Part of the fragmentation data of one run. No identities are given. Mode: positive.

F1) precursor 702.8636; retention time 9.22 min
m_z:158.968 | int:23; m_z:162.044 | int:4; m_z:200.951 | int:13; m_z:211.074 | int:4; m_z:216.918 | int:4; m_z:226.900 | int:3; m_z:226.952 | int:100; m_z:227.952 | int:4; m_z:294.860 | int:5; m_z:326.899 | int:3; m_z:352.909 | int:3; m_z:362.859 | int:5; m_z:362.923 | int:7; m_z:430.865 | int:3

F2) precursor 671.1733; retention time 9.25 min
m_z:158.967 | int:13; m_z:192.931 | int:8; m_z:200.949 | int:21; m_z:218.905 | int:5; m_z:226.958 | int:7; m_z:288.967 | int:5; m_z:310.924 | int:8; m_z:329.216 | int:7; m_z:420.911 | int:6; m_z:519.482 | int:5; m_z:669.237 | int:6; m_z:671.171 | int:100

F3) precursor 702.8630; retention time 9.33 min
m_z:120.984 | int:2; m_z:158.966 | int:19; m_z:174.995 | int:2; m_z:200.955 | int:5; m_z:216.934 | int:4; m_z:226.885 | int:3; m_z:226.951 | int:100; m_z:227.960 | int:3; m_z:248.884 | int:2; m_z:294.938 | int:3; m_z:330.219 | int:3; m_z:361.295 | int:3; m_z:362.920 | int:10; m_z:430.920 | int:4

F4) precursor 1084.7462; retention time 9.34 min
m_z:158.965 | int:39; m_z:216.932 | int:9; m_z:226.951 | int:100; m_z:227.954 | int:15; m_z:336.924 | int:22; m_z:362.925 | int:9; m_z:404.902 | int:9; m_z:404.930 | int:14; m_z:472.903 | int:20; m_z:540.892 | int:13; m_z:608.864 | int:7; m_z:676.862 | int:7; m_z:879.743 | int:7; m_z:880.760 | int:12

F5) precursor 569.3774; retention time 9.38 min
m_z:158.965 | int:59; m_z:162.045 | int:5; m_z:200.939 | int:8; m_z:216.926 | int:4; m_z:226.950 | int:100; m_z:227.958 | int:12; m_z:283.264 | int:7; m_z:284.305 | int:11; m_z:311.287 | int:6; m_z:353.915 | int:5; m_z:375.296 | int:5; m_z:457.243 | int:15; m_z:569.372 | int:24

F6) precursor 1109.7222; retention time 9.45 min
m_z:158.933 | int:6; m_z:158.966 | int:24; m_z:200.946 | int:10; m_z:226.954 | int:100; m_z:227.952 | int:7; m_z:326.900 | int:6; m_z:362.892 | int:7; m_z:362.924 | int:16; m_z:430.910 | int:20; m_z:560.478 | int:9; m_z:566.805 | int:6; m_z:566.880 | int:12; m_z:634.868 | int:7; m_z:905.764 | int:11

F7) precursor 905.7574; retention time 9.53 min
m_z:158.965 | int:11; m_z:200.959 | int:6; m_z:226.912 | int:7; m_z:226.952 | int:100; m_z:227.963 | int:5; m_z:228.961 | int:5; m_z:294.936 | int:8; m_z:362.927 | int:23; m_z:430.915 | int:14; m_z:498.877 | int:8; m_z:623.492 | int:5; m_z:625.483 | int:4; m_z:903.676 | int:5; m_z:905.757 | int:36

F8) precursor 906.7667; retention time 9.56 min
m_z:95.089 | int:15; m_z:158.963 | int:16; m_z:200.955 | int:11; m_z:226.951 | int:100; m_z:227.952 | int:7; m_z:265.250 | int:7; m_z:303.214 | int:7; m_z:359.015 | int:7; m_z:362.924 | int:49; m_z:430.910 | int:32; m_z:498.907 | int:15; m_z:624.516 | int:9; m_z:625.542 | int:13; m_z:906.760 | int:54

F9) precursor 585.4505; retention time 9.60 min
m_z:158.966 | int:8; m_z:200.958 | int:4; m_z:226.955 | int:9; m_z:244.971 | int:4; m_z:252.170 | int:4; m_z:254.986 | int:3; m_z:262.247 | int:3; m_z:329.889 | int:3; m_z:529.383 | int:13; m_z:582.590 | int:3; m_z:585.452 | int:100

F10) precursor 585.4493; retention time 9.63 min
m_z:109.105 | int:6; m_z:134.998 | int:5; m_z:135.011 | int:7; m_z:158.968 | int:13; m_z:176.066 | int:10; m_z:226.945 | int:20; m_z:260.945 | int:5; m_z:288.975 | int:5; m_z:529.348 | int:8; m_z:529.392 | int:12; m_z:585.450 | int:100

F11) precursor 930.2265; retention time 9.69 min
m_z:167.061 | int:1; m_z:200.952 | int:1; m_z:203.148 | int:1; m_z:216.924 | int:3; m_z:226.952 | int:7; m_z:270.982 | int:2; m_z:298.088 | int:2; m_z:299.058 | int:3; m_z:352.898 | int:2; m_z:354.897 | int:1; m_z:355.062 | int:1; m_z:357.071 | int:1; m_z:362.933 | int:2; m_z:930.224 | int:100

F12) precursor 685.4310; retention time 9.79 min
m_z:685.430 | int:100

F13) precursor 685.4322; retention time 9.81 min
m_z:685.433 | int:100

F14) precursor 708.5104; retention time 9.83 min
m_z:200.952 | int:41; m_z:439.202 | int:27; m_z:495.210 | int:13; m_z:495.260 | int:100; m_z:496.244 | int:17; m_z:496.273 | int:21; m_z:551.326 | int:97; m_z:552.332 | int:25; m_z:553.311 | int:13; m_z:607.385 | int:80; m_z:608.388 | int:26; m_z:609.389 | int:14; m_z:663.451 | int:30; m_z:664.455 | int:19

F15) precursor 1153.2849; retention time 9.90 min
m_z:158.965 | int:15; m_z:226.895 | int:13; m_z:226.952 | int:100; m_z:270.966 | int:7; m_z:294.909 | int:6; m_z:294.939 | int:33; m_z:362.913 | int:9; m_z:472.895 | int:7; m_z:540.891 | int:9; m_z:676.858 | int:8; m_z:678.876 | int:6; m_z:879.739 | int:12; m_z:1151.286 | int:34; m_z:1153.291 | int:30

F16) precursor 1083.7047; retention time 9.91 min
m_z:158.965 | int:45; m_z:216.918 | int:6; m_z:226.902 | int:7; m_z:226.951 | int:100; m_z:227.953 | int:5; m_z:232.915 | int:5; m_z:336.921 | int:8; m_z:404.916 | int:9; m_z:421.230 | int:5; m_z:472.904 | int:14; m_z:540.871 | int:6; m_z:608.882 | int:5; m_z:879.724 | int:5; m_z:880.748 | int:5

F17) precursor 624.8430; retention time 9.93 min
m_z:158.965 | int:14; m_z:216.925 | int:6; m_z:218.912 | int:9; m_z:226.952 | int:18; m_z:301.140 | int:5; m_z:393.967 | int:9; m_z:477.978 | int:8; m_z:540.003 | int:18; m_z:541.013 | int:5; m_z:558.010 | int:5; m_z:621.898 | int:5; m_z:622.029 | int:100; m_z:622.974 | int:9; m_z:623.043 | int:11

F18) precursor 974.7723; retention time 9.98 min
m_z:158.964 | int:17; m_z:226.953 | int:100; m_z:294.941 | int:14; m_z:362.928 | int:37; m_z:430.915 | int:31; m_z:498.899 | int:12; m_z:566.889 | int:23; m_z:623.499 | int:7; m_z:905.703 | int:20; m_z:905.754 | int:36; m_z:906.630 | int:10; m_z:906.753 | int:26; m_z:907.694 | int:8; m_z:907.771 | int:11

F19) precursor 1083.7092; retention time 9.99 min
m_z:158.965 | int:53; m_z:200.957 | int:10; m_z:226.949 | int:100; m_z:270.982 | int:7; m_z:336.929 | int:9; m_z:404.835 | int:6; m_z:404.913 | int:11; m_z:430.924 | int:7; m_z:472.896 | int:9; m_z:472.915 | int:10; m_z:540.885 | int:13; m_z:608.879 | int:9; m_z:879.674 | int:8; m_z:879.772 | int:8

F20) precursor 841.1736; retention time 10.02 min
m_z:158.967 | int:9; m_z:200.946 | int:3; m_z:226.951 | int:100; m_z:227.952 | int:5; m_z:294.936 | int:8; m_z:336.927 | int:4; m_z:362.925 | int:29; m_z:430.911 | int:19; m_z:498.897 | int:5; m_z:710.817 | int:3; m_z:838.940 | int:4; m_z:839.004 | int:3; m_z:839.181 | int:84; m_z:841.172 | int:67

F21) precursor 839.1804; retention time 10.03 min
m_z:158.962 | int:14; m_z:226.952 | int:79; m_z:227.935 | int:3; m_z:294.935 | int:6; m_z:295.949 | int:3; m_z:301.048 | int:2; m_z:336.924 | int:3; m_z:359.025 | int:3; m_z:362.928 | int:20; m_z:363.930 | int:3; m_z:430.913 | int:15; m_z:498.910 | int:3; m_z:566.881 | int:4; m_z:839.174 | int:100

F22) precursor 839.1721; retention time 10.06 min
m_z:158.964 | int:9; m_z:200.952 | int:5; m_z:226.951 | int:100; m_z:227.953 | int:4; m_z:228.952 | int:5; m_z:294.935 | int:9; m_z:298.032 | int:3; m_z:319.078 | int:3; m_z:355.062 | int:4; m_z:362.925 | int:32; m_z:430.910 | int:19; m_z:498.898 | int:6; m_z:566.892 | int:4; m_z:839.179 | int:45

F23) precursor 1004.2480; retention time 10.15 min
m_z:158.955 | int:7; m_z:167.040 | int:3; m_z:200.930 | int:4; m_z:216.918 | int:4; m_z:226.952 | int:15; m_z:355.073 | int:4; m_z:362.794 | int:4; m_z:362.923 | int:8; m_z:372.096 | int:3; m_z:373.103 | int:4; m_z:416.037 | int:3; m_z:430.922 | int:15; m_z:879.747 | int:8; m_z:1004.253 | int:100

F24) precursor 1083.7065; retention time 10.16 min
m_z:158.961 | int:38; m_z:216.917 | int:10; m_z:226.884 | int:7; m_z:226.952 | int:100; m_z:270.973 | int:9; m_z:336.922 | int:17; m_z:404.909 | int:11; m_z:430.854 | int:7; m_z:472.910 | int:10; m_z:540.884 | int:11; m_z:676.874 | int:7; m_z:816.691 | int:5; m_z:879.726 | int:6; m_z:880.740 | int:8

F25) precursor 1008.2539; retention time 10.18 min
m_z:200.956 | int:6; m_z:216.922 | int:6; m_z:226.950 | int:17; m_z:294.938 | int:6; m_z:336.928 | int:5; m_z:362.926 | int:10; m_z:430.902 | int:10; m_z:1004.248 | int:66; m_z:1005.040 | int:7; m_z:1005.243 | int:100; m_z:1006.051 | int:7; m_z:1006.145 | int:11; m_z:1006.251 | int:59; m_z:1008.245 | int:20

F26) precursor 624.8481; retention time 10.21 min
m_z:158.961 | int:6; m_z:200.955 | int:6; m_z:216.922 | int:12; m_z:218.916 | int:5; m_z:226.939 | int:8; m_z:301.145 | int:5; m_z:311.290 | int:4; m_z:340.348 | int:4; m_z:455.986 | int:6; m_z:477.988 | int:6; m_z:539.975 | int:10; m_z:540.003 | int:12; m_z:622.027 | int:100; m_z:623.032 | int:22

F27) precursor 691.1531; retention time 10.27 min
m_z:158.967 | int:10; m_z:167.054 | int:6; m_z:200.951 | int:6; m_z:216.925 | int:27; m_z:225.038 | int:5; m_z:226.951 | int:46; m_z:299.058 | int:6; m_z:301.065 | int:5; m_z:352.885 | int:5; m_z:360.023 | int:6; m_z:688.453 | int:6; m_z:689.023 | int:5; m_z:689.159 | int:100; m_z:691.148 | int:51

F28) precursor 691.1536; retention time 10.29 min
m_z:158.963 | int:12; m_z:200.945 | int:6; m_z:216.924 | int:31; m_z:226.917 | int:9; m_z:226.951 | int:54; m_z:352.900 | int:11; m_z:354.988 | int:6; m_z:433.084 | int:6; m_z:435.314 | int:8; m_z:687.446 | int:7; m_z:688.392 | int:6; m_z:688.446 | int:8; m_z:689.156 | int:100; m_z:691.162 | int:58

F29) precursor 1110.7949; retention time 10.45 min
m_z:135.010 | int:7; m_z:158.965 | int:47; m_z:226.954 | int:100; m_z:294.952 | int:8; m_z:362.926 | int:31; m_z:430.916 | int:47; m_z:498.856 | int:10; m_z:498.904 | int:21; m_z:499.903 | int:7; m_z:566.854 | int:7; m_z:566.887 | int:13; m_z:634.880 | int:8; m_z:905.763 | int:7; m_z:906.757 | int:8

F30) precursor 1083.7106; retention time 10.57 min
m_z:158.965 | int:37; m_z:226.866 | int:7; m_z:226.949 | int:100; m_z:294.933 | int:7; m_z:336.926 | int:21; m_z:362.918 | int:9; m_z:404.922 | int:15; m_z:430.905 | int:19; m_z:472.879 | int:18; m_z:473.930 | int:9; m_z:540.854 | int:14; m_z:676.874 | int:10; m_z:702.882 | int:8; m_z:744.821 | int:7

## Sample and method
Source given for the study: animalia
MS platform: maXis
Preparation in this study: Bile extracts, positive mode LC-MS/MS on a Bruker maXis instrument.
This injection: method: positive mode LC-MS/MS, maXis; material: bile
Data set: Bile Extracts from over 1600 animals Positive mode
